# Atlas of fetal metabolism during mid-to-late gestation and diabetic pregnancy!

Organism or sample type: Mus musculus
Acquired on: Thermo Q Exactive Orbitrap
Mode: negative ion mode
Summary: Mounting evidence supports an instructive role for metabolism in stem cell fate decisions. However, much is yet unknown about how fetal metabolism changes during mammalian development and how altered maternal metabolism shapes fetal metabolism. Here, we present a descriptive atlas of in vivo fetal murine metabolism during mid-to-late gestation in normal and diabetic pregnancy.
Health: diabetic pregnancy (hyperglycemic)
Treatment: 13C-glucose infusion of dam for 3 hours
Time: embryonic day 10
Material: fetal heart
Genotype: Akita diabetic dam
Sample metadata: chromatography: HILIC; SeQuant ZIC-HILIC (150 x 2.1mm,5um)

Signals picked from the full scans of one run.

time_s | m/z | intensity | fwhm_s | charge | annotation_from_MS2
515 | 87.0077 | 5.3e5 | 35 | 1 |
518 | 401.0578 | 1.8e6 | 19 | 1 |
518 | 419.0686 | 1.4e6 | 19 | 1 |
518 | 383.0474 | 9.6e5 | 19 | 1 |
518 | 323.0290 | 7.8e5 | 22 | 1 |
518 | 166.0140 | 7.0e5 | 42 | - |
521 | 210.0285 | 6.4e6 | 16 | 1 |
521 | 606.0751 | 4.4e6 | 16 | 1 |
521 | 302.5341 | 6.0e5 | 16 | 2 |
521 | 192.0177 | 4.7e5 | 19 | 1 |
521 | 612.0951 | 4.5e5 | 16 | 1 |
521 | 232.0106 | 3.6e5 | 19 | - |
524 | 361.0185 | 9.0e5 | 16 | 1 |
524 | 168.9902 | 7.9e5 | 16 | 1 |
524 | 379.0289 | 6.6e5 | 16 | 1 |
524 | 609.0850 | 5.7e5 | 16 | 1 |
524 | 426.0229 | 5.7e5 | 23 | 1 |
524 | 148.0324 | 3.5e5 | 38 | - |
527 | 117.0184 | 3.0e6 | 19 | 1 |
527 | 298.0243 | 4.2e5 | 39 | 1 |
527 | 316.0348 | 3.5e5 | 36 | - |
534 | 78.9579 | 6.5e5 | 19 | - |
537 | 140.0110 | 1.1e7 | 16 | 1 |
537 | 281.0314 | 1.5e6 | 13 | 1 |
537 | 101.0234 | 1.2e6 | 16 | - |
537 | 303.0134 | 4.3e5 | 13 | - |
540 | 145.0135 | 5.1e6 | 16 | 1 |
540 | 161.0085 | 1.4e6 | 16 | 1 |
540 | 193.0350 | 4.3e5 | 20 | 1 |
540 | 229.0119 | 3.6e5 | 23 | 1 |
544 | 237.9889 | 1.4e6 | 13 | - |
544 | 333.0598 | 5.2e5 | 17 | 1 |
547 | 78.9580 | 2.0e6 | 10 | - |
547 | 103.0027 | 1.6e6 | 20 | 1 |
547 | 179.0557 | 7.4e5 | 23 | 1 |
547 | 288.9973 | 3.6e5 | 17 | - |
547 | 307.0078 | 3.5e5 | 13 | - |
550 | 175.0243 | 6.3e5 | 46 | - |
554 | 96.9685 | 2.9e7 | 13 | 1 |
554 | 194.9461 | 2.2e7 | 24 | 1 |
554 | 292.9240 | 1.3e7 | 24 | 1 |
554 | 176.9355 | 4.9e6 | 24 | - |
554 | 390.9009 | 2.3e6 | 20 | - |
554 | 512.8231 | 1.5e6 | 20 | 1 |
554 | 610.8004 | 7.8e5 | 20 | 1 |
554 | 488.8777 | 5.1e5 | 17 | - |
554 | 414.8465 | 4.6e5 | 24 | 1 |
557 | 356.9999 | 4.8e5 | 27 | 1 |
557 | 510.8611 | 3.6e5 | 27 | - |
560 | 133.0134 | 2.0e7 | 20 | - |
560 | 134.0167 | 4.8e6 | 17 | 1 |
560 | 135.0201 | 2.7e6 | 20 | - |
560 | 115.0027 | 1.6e6 | 13 | 1 |
560 | 412.8828 | 8.1e5 | 34 | - |
560 | 445.0537 | 6.9e5 | 20 | 1 |
560 | 200.9860 | 4.6e5 | 20 | 1 |
560 | 230.9912 | 4.5e5 | 20 | 1 |
564 | 259.0228 | 8.5e5 | 27 | 1 |
564 | 168.9902 | 5.8e5 | 17 | 1 |
564 | 334.8801 | 5.6e5 | 34 | - |
564 | 266.9681 | 4.0e5 | 17 | 1 |
567 | 165.0187 | 4.7e6 | 20 | 1 |
567 | 254.9137 | 7.2e5 | 57 | - |
567 | 314.9059 | 5.6e5 | 40 | - |
567 | 216.9283 | 4.2e5 | 75 | - |
571 | 289.0336 | 4.3e5 | 20 | 1 |
574 | 304.9920 | 3.9e5 | 20 | 1 |
577 | 135.0290 | 6.9e6 | 34 | 1 |
577 | 207.0145 | 5.7e6 | 23 | 1 |
577 | 565.0483 | 1.7e6 | 20 | 1 | Uridine diphosphate glucose, C15H24N2O17P2 [M-H]-
577 | 314.0194 | 6.5e5 | 23 | 1 |
577 | 567.0548 | 5.6e5 | 20 | - |
577 | 568.0583 | 4.9e5 | 20 | 1 |
577 | 571.0685 | 4.3e5 | 20 | 1 |
581 | 152.9856 | 6.2e5 | 24 | - |
581 | 404.0146 | 6.1e5 | 17 | 1 |
581 | 139.0141 | 4.5e5 | 24 | - |
581 | 183.0041 | 4.5e5 | 20 | 1 |
581 | 124.0065 | 3.8e5 | 24 | - |
584 | 195.9918 | 1.4e6 | 20 | 1 |
587 | 505.9888 | 7.3e5 | 24 | 1 |
587 | 362.0514 | 4.2e5 | 20 | 1 |
591 | 175.0356 | 6.6e5 | 20 | - |
594 | 259.0229 | 2.2e6 | 17 | 1 |
594 | 357.0000 | 5.1e5 | 21 | 1 |
594 | 265.0431 | 5.0e5 | 17 | - |
601 | 303.0839 | 8.5e5 | 17 | 1 |
601 | 401.0609 | 4.3e5 | 17 | 1 |
608 | 174.9465 | 4.5e5 | 62 | - |
611 | 289.0684 | 8.2e5 | 14 | 1 |
615 | 88.9870 | 8.3e5 | 11 | - |
622 | 200.9860 | 5.4e5 | 27 | 1 |
625 | 88.9869 | 8.4e6 | 14 | 1 |
625 | 611.1454 | 3.7e6 | 20 | 1 |
625 | 305.0693 | 7.2e5 | 20 | 2 |
625 | 200.9650 | 5.6e5 | 14 | - |
625 | 210.9721 | 5.5e5 | 17 | - |
625 | 633.1283 | 3.9e5 | 17 | 1 |
628 | 88.9870 | 9.2e6 | 20 | 1 |
628 | 166.9745 | 6.4e5 | 17 | 1 |
628 | 288.9502 | 6.1e5 | 17 | - |
628 | 186.9645 | 5.2e5 | 20 | - |
635 | 96.9591 | 9.6e6 | 10 | - |
635 | 138.9698 | 2.8e6 | 20 | 1 |
635 | 194.9363 | 4.0e5 | 26 | - |
635 | 264.9430 | 3.8e5 | 13 | - |
638 | 194.9272 | 1.8e7 | 16 | 1 |
638 | 216.9094 | 1.6e6 | 16 | - |
638 | 98.9549 | 6.2e5 | 16 | - |
642 | 96.9591 | 1.2e7 | 13 | - |
642 | 118.9411 | 4.8e5 | 27 | - |
645 | 173.0087 | 2.7e6 | 17 | 1 |
645 | 129.0185 | 8.6e5 | 17 | - |
645 | 174.9369 | 4.3e5 | 27 | - |
648 | 96.9686 | 1.3e6 | 97 | - |
648 | 270.9260 | 3.7e5 | 13 | - |
652 | 191.0194 | 1.9e6 | 17 | 1 |
659 | 175.0244 | 9.7e5 | 18 | 1 |
666 | 172.9575 | 7.2e5 | 46 | - |
680 | 117.0185 | 1.2e6 | 18 | 1 |
680 | 161.0086 | 4.4e5 | 18 | 1 |
698 | 579.0279 | 4.8e5 | 18 | 1 |
726 | 145.0975 | 3.1e6 | 20 | 1 |
729 | 194.9056 | 4.2e5 | 71 | - |
732 | 140.9821 | 4.3e5 | 20 | 1 |
735 | 116.9276 | 4.7e5 | 78 | - |
746 | 209.0090 | 4.8e5 | 20 | 1 |
755 | 173.1039 | 3.9e6 | 27 | 1 |
755 | 195.0860 | 4.5e5 | 27 | 1 |
836 | 238.8921 | 7.1e5 | 28 | - |
850 | 318.8586 | 5.2e5 | 25 | - |
882 | 128.9960 | 4.9e5 | 53 | - |
893 | 122.9667 | 4.5e5 | 85 | - |
900 | 94.9920 | 3.6e5 | 32 | - |
938 | 128.9960 | 5.2e5 | 232 | - |
941 | 685.7748 | 3.8e5 | 29 | - |
948 | 718.7618 | 7.6e5 | 29 | 1 |
948 | 122.9610 | 3.8e5 | 13 | - |
948 | 632.7928 | 3.7e5 | 29 | - |
951 | 145.9827 | 1.9e6 | 29 | - |
951 | 824.7265 | 1.3e6 | 29 | 1 |
951 | 579.8106 | 7.3e5 | 26 | - |
951 | 930.6907 | 6.8e5 | 26 | 1 |
951 | 665.7794 | 6.7e5 | 23 | - |
951 | 253.9274 | 6.1e5 | 23 | - |
951 | 559.8149 | 5.8e5 | 29 | - |
951 | 122.9298 | 5.2e5 | 26 | - |
951 | 188.8688 | 4.0e5 | 23 | - |
951 | 771.7435 | 3.8e5 | 23 | - |
954 | 188.9389 | 7.1e7 | 23 | 1 |
954 | 122.9666 | 6.8e7 | 29 | 1 |
954 | 228.9319 | 5.8e7 | 23 | 1 |
954 | 294.9040 | 3.1e7 | 23 | 1 |
954 | 166.9568 | 2.4e7 | 29 | 1 |
954 | 334.8967 | 2.4e7 | 23 | 1 |
954 | 206.9497 | 2.2e7 | 23 | 1 |
954 | 400.8683 | 1.9e7 | 19 | 1 |
954 | 140.9773 | 1.9e7 | 29 | 1 |
954 | 184.9675 | 1.9e7 | 29 | 1 |
954 | 162.9594 | 1.5e7 | 23 | 1 |
954 | 312.9148 | 1.0e7 | 23 | 1 |
954 | 440.8609 | 5.9e6 | 19 | 1 |
954 | 347.8862 | 5.5e6 | 19 | 1 |
954 | 272.9223 | 5.2e6 | 23 | 1 |
954 | 171.9598 | 5.0e6 | 26 | 1 |
954 | 367.8825 | 3.9e6 | 19 | 1 |
954 | 506.8325 | 3.6e6 | 19 | 1 |
954 | 612.7971 | 2.9e6 | 19 | 1 |
954 | 277.9251 | 1.8e6 | 23 | - |
954 | 268.9249 | 1.6e6 | 23 | - |
954 | 378.8865 | 1.4e6 | 23 | 1 |
954 | 546.8252 | 1.3e6 | 19 | 1 |
954 | 484.8508 | 1.3e6 | 19 | - |
954 | 96.9872 | 1.3e6 | 29 | - |
954 | 237.9323 | 1.1e6 | 23 | - |
954 | 246.9427 | 9.2e5 | 23 | - |
954 | 356.9045 | 8.8e5 | 23 | - |
954 | 187.9549 | 6.7e5 | 29 | - |
954 | 100.0006 | 6.4e5 | 26 | - |
954 | 314.9004 | 5.3e5 | 19 | - |
954 | 343.8969 | 5.0e5 | 23 | - |
954 | 165.9727 | 4.3e5 | 26 | - |
954 | 348.3880 | 4.2e5 | 19 | 2 |
954 | 368.3840 | 3.9e5 | 19 | 2 |
954 | 101.0598 | 3.7e5 | 280 | - |
954 | 401.3703 | 3.6e5 | 19 | - |
958 | 100.9846 | 4.5e7 | 36 | 1 |
958 | 144.9746 | 7.8e6 | 36 | 1 |
958 | 80.0106 | 1.1e6 | 32 | - |
958 | 123.0036 | 6.0e5 | 23 | - |
958 | 82.9736 | 5.9e5 | 19 | - |
958 | 122.9522 | 5.6e5 | 36 | - |
958 | 189.0092 | 5.1e5 | 23 | - |
958 | 147.9620 | 5.0e5 | 26 | - |
958 | 122.9621 | 4.8e5 | 26 | - |
958 | 293.9202 | 4.8e5 | 23 | - |
958 | 122.9713 | 4.8e5 | 29 | - |
958 | 188.9479 | 4.3e5 | 23 | - |
958 | 228.9722 | 4.2e5 | 16 | - |
958 | 440.8863 | 4.2e5 | 23 | - |
